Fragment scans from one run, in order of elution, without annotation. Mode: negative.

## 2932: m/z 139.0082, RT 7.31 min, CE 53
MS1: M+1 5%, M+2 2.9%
[53.007,1]
[56.079,1]
[76.948,1]
[79.958,2]
[80.101,1]
[80.966,100]
[89.030,1]
[91.991,4]
[130.914,2]

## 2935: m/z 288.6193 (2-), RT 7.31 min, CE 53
[50.383,2]
[56.646,2]
[60.607,3]
[75.849,2]
[79.958,82]
[80.966,7]
[91.991,5]
[96.961,100]
[98.956,2]
[105.386,3]
[106.479,2]
[106.982,6]
[152.019,3]
[288.620,11]
[480.280,16]

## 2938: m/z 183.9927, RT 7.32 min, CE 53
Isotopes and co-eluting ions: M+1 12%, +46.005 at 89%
[68.996,100]
[69.999,51]
[75.058,6]
[91.992,12]
[112.987,7]
[113.990,17]

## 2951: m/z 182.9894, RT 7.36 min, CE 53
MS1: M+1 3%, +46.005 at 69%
[68.996,100]
[112.987,26]

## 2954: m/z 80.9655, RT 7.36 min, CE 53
[80.917,100]
[80.966,19]

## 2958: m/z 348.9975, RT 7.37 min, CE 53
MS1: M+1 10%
[50.057,2]
[64.093,2]
[80.917,100]
[80.966,2]
[90.911,2]
[91.990,2]
[124.150,2]

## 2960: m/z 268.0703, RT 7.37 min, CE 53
[56.052,1]
[64.007,1]
[65.014,14]
[65.999,18]
[66.018,5]
[66.996,1]
[67.002,7]
[71.025,2]
[77.087,1]
[82.041,2]
[91.989,1]
[91.994,2]
[92.026,56]
[93.023,9]
[93.030,36]
[108.022,38]
[109.018,5]
[109.025,22]
[109.846,1]
[126.032,44]
[127.036,25]
[134.025,1]
[135.033,100]
[136.014,1]
[136.037,88]

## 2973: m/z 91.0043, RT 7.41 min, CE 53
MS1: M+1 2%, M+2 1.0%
[62.377,100]
[65.807,88]
[76.046,90]

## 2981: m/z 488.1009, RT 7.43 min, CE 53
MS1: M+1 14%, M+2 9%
[69.908,4]
[73.028,5]
[80.966,100]
[82.912,4]
[91.990,7]
[128.038,8]
[143.048,7]
[184.196,6]
[336.709,6]
[348.089,17]
[358.980,6]

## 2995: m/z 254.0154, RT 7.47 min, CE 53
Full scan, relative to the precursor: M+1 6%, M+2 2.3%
[61.988,100]

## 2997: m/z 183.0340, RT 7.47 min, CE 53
[68.996,100]
[80.966,7]
[112.987,28]

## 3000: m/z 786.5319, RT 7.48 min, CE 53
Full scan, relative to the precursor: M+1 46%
[78.959,100]
[91.991,2]
[96.970,3]
[151.997,2]
[152.998,6]
[153.071,1]
[180.153,2]
[228.089,2]
[279.234,2]
[283.264,8]
[284.269,4]
[439.158,2]
[449.209,2]
[749.950,2]
[766.870,2]

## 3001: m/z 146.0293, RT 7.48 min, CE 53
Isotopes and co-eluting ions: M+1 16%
[53.337,73]
[55.217,70]
[58.606,68]
[78.369,65]
[80.760,73]
[91.993,100]
[92.350,78]
[119.819,82]
[125.863,76]
[135.879,88]
[143.297,84]

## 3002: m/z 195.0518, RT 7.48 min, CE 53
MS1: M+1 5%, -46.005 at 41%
[59.014,82]
[69.033,44]
[71.014,65]
[91.992,100]
[125.829,46]

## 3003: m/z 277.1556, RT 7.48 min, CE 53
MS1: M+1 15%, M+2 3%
[91.991,100]
[129.105,46]
[141.974,31]
[195.086,33]
[277.156,52]

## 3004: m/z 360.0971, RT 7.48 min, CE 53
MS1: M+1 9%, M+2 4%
[50.882,5]
[60.852,5]
[80.966,100]
[91.988,11]
[91.994,10]
[99.167,5]
[114.831,6]
[121.779,5]

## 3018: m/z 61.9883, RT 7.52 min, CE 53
[61.988,100]

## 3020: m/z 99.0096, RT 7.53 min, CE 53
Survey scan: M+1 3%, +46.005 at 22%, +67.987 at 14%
[52.218,26]
[53.003,27]
[56.832,20]
[65.248,21]
[71.014,100]

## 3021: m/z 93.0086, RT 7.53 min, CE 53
[53.486,24]
[54.302,24]
[57.989,23]
[65.015,58]
[80.521,32]
[93.010,100]

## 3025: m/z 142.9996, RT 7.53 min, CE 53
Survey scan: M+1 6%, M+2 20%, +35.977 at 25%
[56.606,68]
[64.352,66]
[75.626,75]
[83.031,72]
[91.993,100]
[95.078,88]
[115.726,80]

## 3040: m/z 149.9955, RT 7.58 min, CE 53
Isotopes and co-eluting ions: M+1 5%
[56.335,30]
[56.649,39]
[59.797,32]
[71.849,36]
[82.777,40]
[91.991,64]
[106.006,57]
[123.369,44]
[149.996,100]

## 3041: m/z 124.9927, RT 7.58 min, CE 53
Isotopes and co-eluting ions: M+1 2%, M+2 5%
[79.958,100]
[91.990,1]
[94.982,16]
[96.961,2]
[106.982,5]
[124.993,38]

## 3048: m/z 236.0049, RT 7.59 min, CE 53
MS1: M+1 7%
[61.988,100]
[91.991,10]
[101.971,4]
[133.060,5]

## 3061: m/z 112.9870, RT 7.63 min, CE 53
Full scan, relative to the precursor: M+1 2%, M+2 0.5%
[68.996,100]
[112.987,3]

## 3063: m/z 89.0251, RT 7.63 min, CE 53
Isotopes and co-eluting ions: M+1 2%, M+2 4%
[71.014,3]
[87.009,2]
[89.025,100]

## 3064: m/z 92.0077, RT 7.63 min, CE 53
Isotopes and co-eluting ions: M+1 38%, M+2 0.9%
[58.827,100]
[61.175,86]
[65.591,100]
[69.225,92]
[72.870,83]
[76.045,92]
[79.298,91]

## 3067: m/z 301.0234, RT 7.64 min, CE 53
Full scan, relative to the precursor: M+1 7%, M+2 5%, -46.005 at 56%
[64.970,1]
[79.958,100]
[91.989,1]
[94.981,19]
[106.982,7]
[124.993,36]
[141.017,1]
[177.901,1]
[183.781,1]

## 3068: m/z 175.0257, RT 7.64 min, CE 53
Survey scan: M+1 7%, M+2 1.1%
[87.009,96]
[88.013,100]
[91.991,39]
[116.009,27]

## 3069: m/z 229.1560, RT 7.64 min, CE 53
[68.996,100]
[71.014,1]
[99.010,1]
[112.987,31]
[182.989,8]
[229.156,2]

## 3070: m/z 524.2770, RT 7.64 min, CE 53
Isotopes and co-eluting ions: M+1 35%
[55.930,6]
[62.964,6]
[63.078,6]
[78.959,100]
[79.992,6]
[91.988,22]
[91.995,16]
[100.079,6]
[220.211,8]
[296.109,7]
[433.031,8]
[524.279,69]

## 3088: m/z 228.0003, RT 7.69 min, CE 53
[59.976,41]
[68.996,45]
[71.014,79]
[85.070,45]
[91.991,100]
[100.892,62]
[112.990,52]
[113.993,98]

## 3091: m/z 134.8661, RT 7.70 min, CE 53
[54.891,4]
[55.980,4]
[65.014,4]
[89.025,17]
[92.026,19]
[94.994,6]
[128.067,7]
[134.867,100]

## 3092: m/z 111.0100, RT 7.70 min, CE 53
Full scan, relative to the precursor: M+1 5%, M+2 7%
[72.899,32]
[76.259,31]
[80.813,32]
[82.836,34]
[83.015,100]
[91.647,35]
[98.779,32]
[100.482,32]

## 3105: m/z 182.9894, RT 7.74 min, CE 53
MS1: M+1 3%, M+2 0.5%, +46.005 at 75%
[68.996,100]
[112.987,27]

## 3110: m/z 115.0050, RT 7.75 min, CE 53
[87.009,100]
[88.358,8]
[91.991,15]
[93.837,11]

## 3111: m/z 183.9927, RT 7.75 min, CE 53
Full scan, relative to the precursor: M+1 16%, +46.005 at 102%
[68.996,100]
[69.999,53]
[91.989,10]
[112.987,9]
[113.990,28]

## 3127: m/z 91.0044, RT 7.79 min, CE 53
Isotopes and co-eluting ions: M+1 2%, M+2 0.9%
[59.846,98]
[71.288,83]
[79.989,100]
[86.505,98]

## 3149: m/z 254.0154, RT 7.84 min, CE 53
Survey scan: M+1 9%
[59.256,2]
[61.988,100]
[65.363,1]
[79.868,2]
[91.992,4]
[113.576,2]
[115.525,2]
[132.079,2]
[147.481,2]

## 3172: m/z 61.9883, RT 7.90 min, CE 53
[61.988,100]

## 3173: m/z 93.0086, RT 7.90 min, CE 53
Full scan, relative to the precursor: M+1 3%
[64.007,35]
[65.015,100]
[93.010,75]

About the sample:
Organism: Mus musculus
Mass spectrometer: Thermo Q Exactive Orbitrap
Material: duodenum intestinal content
Treatment: intracerebroventricular leptin
Dose: 3 µg per mouse
Time: 4 h after injection
Sample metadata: chromatography: HILIC; Merck SeQuant ZIC-HILIC (150 x 2.1 mm, 5 µm); treatment group: Leptin
Data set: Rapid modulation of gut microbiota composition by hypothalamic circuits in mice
